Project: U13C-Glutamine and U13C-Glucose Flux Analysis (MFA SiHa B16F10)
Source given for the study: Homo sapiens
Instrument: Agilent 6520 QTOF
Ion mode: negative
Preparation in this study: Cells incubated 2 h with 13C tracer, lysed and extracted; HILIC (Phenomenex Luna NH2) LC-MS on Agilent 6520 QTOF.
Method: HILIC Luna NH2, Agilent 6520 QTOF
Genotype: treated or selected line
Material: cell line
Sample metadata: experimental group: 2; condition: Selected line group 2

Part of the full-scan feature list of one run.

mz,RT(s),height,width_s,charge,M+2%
701.527,547,1.7e3,75,1,-
232.045,547,1.5e3,60,-,-
417.067,547,1.3e3,7,-,-
285.096,548,2.0e3,19,-,-
273.980,548,1.5e3,13,-,-
423.091,549,1.2e3,85,-,-
306.071,549,1.2e3,24,-,-
270.975,549,1.2e3,14,-,-
331.102,550,3.8e3,74,-,-
306.066,550,1.4e3,20,-,-
521.117,550,1.2e3,30,-,-
217.028,551,2.5e3,34,-,-
283.088,552,2.2e3,14,-,-
404.130,552,1.1e3,23,-,-
327.029,554,2.3e3,25,-,-
285.100,554,2.0e3,79,-,-
373.124,554,1.4e3,27,-,-
292.072,554,1.4e3,41,-,-
317.094,554,1.3e3,20,-,-
232.050,554,1.2e3,8,-,-
333.103,554,1.2e3,15,-,-
193.054,555,2.3e3,17,-,-
300.029,555,1.3e3,5,-,-
548.164,555,1.2e3,49,-,-
422.109,556,1.5e3,32,-,-
756.552,556,1.2e3,49,-,-
330.083,557,2.2e3,51,-,-
304.064,557,1.8e3,20,-,-
220.058,559,2.5e3,24,-,-
783.570,559,2.1e3,88,-,-
501.107,559,1.2e3,7,-,-
846.571,560,1.1e3,16,-,-
554.186,561,3.3e3,59,-,-
555.188,561,3.0e3,52,-,-
545.157,561,2.2e3,51,-,-
332.091,561,1.8e3,45,-,-
250.045,561,1.7e3,12,-,-
636.211,561,1.5e3,57,-,-
542.143,561,1.2e3,42,1,-
405.140,562,1.8e3,31,-,-
811.565,562,1.2e3,69,-,-
550.174,563,1.8e3,48,-,-
276.930,563,1.4e3,5,-,-
217.108,563,1.4e3,21,-,-
227.099,563,1.3e3,27,-,-
210.061,563,1.1e3,19,-,-
417.069,564,1.4e3,18,-,-
343.097,564,1.2e3,13,-,-
277.061,564,1.2e3,8,-,-
559.195,565,4.1e3,61,-,-
782.562,565,2.5e3,93,-,-
300.033,565,1.6e3,7,-,-
795.557,565,1.6e3,54,-,-
333.100,565,1.3e3,11,-,-
373.130,565,1.3e3,10,-,-
210.929,566,2.2e3,36,-,-
541.136,567,3.3e3,56,-,-
217.065,567,1.9e3,16,-,-
316.060,567,1.7e3,62,-,-
292.069,567,1.4e3,13,-,-
806.581,567,1.3e3,92,1,-
415.169,567,1.3e3,13,-,-
217.113,567,1.3e3,11,-,-
148.067,567,1.2e3,23,-,-
372.145,568,2.2e3,42,-,-
127.049,568,1.7e3,26,-,-
283.090,569,2.4e3,16,-,-
270.972,569,1.8e3,19,-,-
304.069,569,1.7e3,9,-,-
815.563,569,1.7e3,55,-,-
547.159,569,1.2e3,26,-,-
784.569,569,1.2e3,62,-,-
260.917,570,1.5e3,15,-,-
776.557,571,3.1e3,118,-,-
343.104,571,1.3e3,12,-,-
326.026,571,1.2e3,9,-,-
227.103,571,1.2e3,17,-,-
330.082,573,2.4e3,58,-,-
367.026,573,1.4e3,32,-,-
402.136,573,1.3e3,25,-,-
809.569,573,1.2e3,68,-,-
255.096,573,1.1e3,45,-,-
375.124,573,1.1e3,13,-,-
289.058,574,1.6e3,30,-,-
814.559,575,3.4e3,53,-,-
329.921,575,1.9e3,49,-,-
372.144,575,1.9e3,11,-,-
127.051,575,1.5e3,7,-,-
326.030,575,1.3e3,41,-,-
277.067,575,1.3e3,13,-,-
159.083,575,1.1e3,39,-,-
332.913,576,3.2e3,22,-,-
276.931,576,2.4e3,37,-,-
368.244,576,1.9e3,123,-,-
313.907,576,1.5e3,48,-,-
187.106,577,1.4e3,51,-,-
388.128,578,3.2e3,86,-,-
855.978,578,3.1e3,4,-,-
691.974,578,2.0e3,6,-,-
880.028,578,1.7e3,8,-,-
